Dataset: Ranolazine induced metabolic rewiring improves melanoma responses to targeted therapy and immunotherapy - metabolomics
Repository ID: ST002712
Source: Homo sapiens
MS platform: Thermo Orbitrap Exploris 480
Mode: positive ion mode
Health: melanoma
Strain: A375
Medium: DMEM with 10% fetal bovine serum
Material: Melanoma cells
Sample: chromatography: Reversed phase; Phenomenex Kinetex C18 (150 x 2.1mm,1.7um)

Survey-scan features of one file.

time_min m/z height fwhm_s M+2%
0.69 157.097 1.7e5 82 -
0.69 73.532 1.3e5 1 -
0.69 667.872 1.2e5 1 -
0.69 605.872 1.2e5 1 -
0.69 95.086 1.2e5 77 -
0.69 171.076 1.2e5 12 -
0.69 253.216 1.1e5 2 -
0.69 353.266 8.7e4 2 -
0.69 283.019 7.4e4 4 -
0.70 90.977 6.1e5 1 -
0.70 232.154 4.4e5 1 -
0.70 441.189 3.3e5 3 -
0.70 82.537 3.1e5 2 -
0.70 214.969 2.0e5 6 -
0.70 203.086 1.6e5 5 -
0.70 383.204 1.4e5 2 -
0.70 94.045 1.2e5 1 -
0.70 216.923 9.3e5 2 -
0.70 365.193 4.9e5 2 -
0.70 218.920 3.1e5 2 -
0.70 135.003 1.9e5 1 -
0.70 232.917 9.8e4 2 -
0.70 306.871 9.5e4 2 -
0.71 374.735 9.9e5 2 -
0.71 217.105 9.6e5 3 -
0.71 458.717 7.5e5 2 -
0.71 454.723 6.1e5 2 -
0.71 370.741 5.8e5 2 -
0.71 516.676 5.2e5 2 -
0.71 376.780 4.6e5 2 -
0.71 428.700 4.6e5 1 -
0.71 376.732 4.1e5 2 -
0.71 458.765 3.5e5 2 -
0.71 374.783 3.2e5 2 -
0.71 516.724 2.6e5 5 -
0.71 382.767 2.6e5 2 -
0.71 576.632 2.4e5 1 -
0.71 264.852 2.3e5 2 -
0.71 690.551 2.0e5 1 -
0.71 384.764 1.9e5 1 -
0.71 656.620 1.8e5 1 -
0.71 590.609 1.7e5 1 -
0.71 358.774 1.5e5 2 -
0.71 440.725 1.4e5 1 -
0.71 402.756 1.3e5 1 -
0.71 538.706 1.3e5 2 -
0.71 462.759 1.2e5 5 -
0.71 648.568 1.2e5 1 -
0.71 246.868 1.2e5 1 -
0.71 534.695 1.1e5 1 -
0.71 442.722 1.1e5 1 -
0.71 634.638 1.0e5 2 -
0.71 185.115 8.5e4 2 -
0.71 542.747 8.1e4 2 -
0.71 270.891 7.8e4 1 -
0.71 484.789 7.7e4 2 -
0.71 327.957 7.3e4 2 -
0.71 287.993 7.1e4 2 -
0.71 430.697 9.0e5 1 -
0.71 432.694 8.1e5 1 -
0.71 400.759 6.7e5 2 -
0.71 514.679 6.2e5 2 -
0.71 400.806 6.0e5 2 -
0.71 490.652 5.2e5 1 -
0.71 344.845 4.6e5 3 -
0.71 342.800 4.6e5 2 -
0.71 200.859 4.4e5 2 -
0.71 402.803 3.8e5 2 -
0.71 460.762 3.6e5 5 -
0.71 318.774 3.5e5 2 -
0.71 518.720 3.4e5 2 -
0.71 438.780 2.8e5 2 -
0.71 200.907 2.8e5 2 -
0.71 436.783 2.6e5 2 -
0.71 386.715 2.3e5 1 -
0.71 574.682 2.2e5 1 -
0.71 496.738 2.2e5 4 -
0.71 520.717 2.0e5 4 -
0.71 494.741 1.9e5 2 -
0.71 378.777 1.9e5 2 -
0.71 634.590 1.7e5 1 -
0.71 588.612 1.6e5 1 -
0.71 320.818 1.4e5 2 -
0.71 380.821 1.4e5 5 -
0.71 596.664 1.4e5 1 -
0.71 610.564 1.4e5 1 -
0.71 334.795 1.4e5 2 -
0.71 105.111 1.3e5 2 -
0.71 380.770 1.3e5 1 -
0.71 564.585 1.2e5 1 -
0.71 387.882 1.2e5 1 -
0.71 389.879 1.2e5 1 -
0.71 528.656 1.2e5 1 -
0.71 418.777 1.1e5 2 -
0.71 498.736 1.1e5 1 -
0.71 392.754 1.1e5 1 -
0.71 440.777 1.0e5 5 -
0.71 474.739 1.0e5 1 -
0.71 300.816 9.1e4 1 -
0.71 592.654 9.0e4 1 -
0.71 323.012 8.5e4 3 -
0.71 322.863 4.0e5 3 -
0.71 358.822 2.5e5 5 -
0.71 578.724 1.5e5 2 -
0.71 202.904 1.2e5 2 -
0.71 464.803 8.9e4 2 -
0.71 476.736 8.3e4 2 -
0.71 133.074 8.1e4 3 -
0.71 451.880 8.1e4 2 -
0.71 221.988 6.5e4 2 -
0.72 404.848 5.4e5 3 -
0.72 462.806 2.5e5 3 -
0.72 580.721 1.2e5 2 -
0.72 229.980 1.1e5 1 -
0.72 283.988 9.9e4 2 -
0.72 522.762 9.8e4 2 -
0.72 157.084 7.5e4 2 -
0.72 251.980 7.2e4 2 -
0.72 662.706 7.1e4 1 -
0.72 573.883 7.0e4 1 -
0.72 264.911 6.6e4 2 -
0.72 261.131 4.2e5 3 -
0.72 278.881 4.1e5 3 -
0.72 498.783 1.8e5 5 -
0.72 520.765 1.6e5 5 -
0.72 244.896 1.6e5 3 -
0.72 231.084 1.3e5 3 -
0.72 440.824 1.1e5 2 -
0.72 275.110 9.7e4 4 -
0.72 500.780 9.7e4 2 -
0.72 420.822 8.7e4 2 -
0.72 582.765 7.9e4 1 -
0.72 193.028 6.2e4 2 -
0.73 382.866 9.8e5 3 -
0.73 502.825 2.7e5 2 -
0.73 398.840 1.6e5 2 -
0.73 524.807 9.8e4 1 -
0.73 560.783 9.8e4 1 -
0.73 360.884 2.2e5 2 -
0.73 409.960 1.4e5 2 -
0.73 622.784 1.3e5 1 -
0.73 445.973 8.4e4 1 -
0.74 240.925 7.1e5 4 -
0.74 84.044 2.9e5 66 -
0.74 480.843 2.5e5 2 -
0.74 600.802 1.7e5 1 -
0.74 114.055 1.6e5 76 -
0.74 417.212 4.6e4 1 -
0.74 450.032 5.8e5 2 -
0.74 268.104 2.7e5 2 -
0.74 208.982 1.6e5 10 -
0.74 458.861 1.3e5 3 -
0.74 126.022 1.2e5 2 -
0.74 569.991 1.1e5 2 -
0.74 227.201 8.4e4 67 -
0.74 519.139 7.5e4 65 -
0.74 152.071 6.3e4 4 -
0.74 664.117 6.3e4 3 -
0.74 171.085 6.1e4 1 -
0.74 307.083 5.3e4 2 -
0.74 134.081 5.2e4 3 -
0.74 202.180 4.6e4 1 -
0.75 212.043 7.1e5 3 -
0.75 270.279 1.9e5 87 -
0.75 362.225 1.2e5 78 -
0.75 291.907 9.6e4 3 -
0.75 548.009 8.7e4 2 -
0.75 117.074 7.5e4 2 -
0.75 274.092 5.9e4 2 -
0.75 659.139 5.8e4 1 -
0.75 72.081 5.0e5 2 -
0.75 187.000 2.8e5 4 -
0.75 227.409 1.5e5 5 -
0.75 310.113 1.4e5 3 -
0.75 157.026 1.3e5 4 -
0.75 142.086 6.1e4 35 -
0.75 171.101 5.4e4 3 -
0.75 130.123 4.9e4 29 -
0.75 131.011 4.5e4 2 -
0.75 228.232 3.8e5 82 -
0.75 140.011 3.4e5 3 -
0.75 322.993 3.0e5 7 -
0.75 309.089 2.0e5 2 -
0.75 338.065 1.8e5 2 -
0.75 338.902 1.3e5 2 -
0.75 171.005 1.2e5 3 -
0.75 194.048 1.1e5 2 -
0.75 615.175 1.1e5 2 -
0.75 637.157 1.1e5 2 -
0.75 275.935 8.1e4 3 -
0.75 116.995 8.0e4 3 -
0.75 354.097 7.9e4 2 -
0.75 241.155 7.0e4 2 -
0.75 157.085 6.4e4 4 -
0.75 77.023 6.3e4 1 -
0.75 139.003 6.3e4 69 -
0.75 268.264 6.2e4 47 -
0.75 204.087 6.0e4 2 -
0.75 436.879 5.8e4 1 -
0.75 146.081 5.5e4 51 -
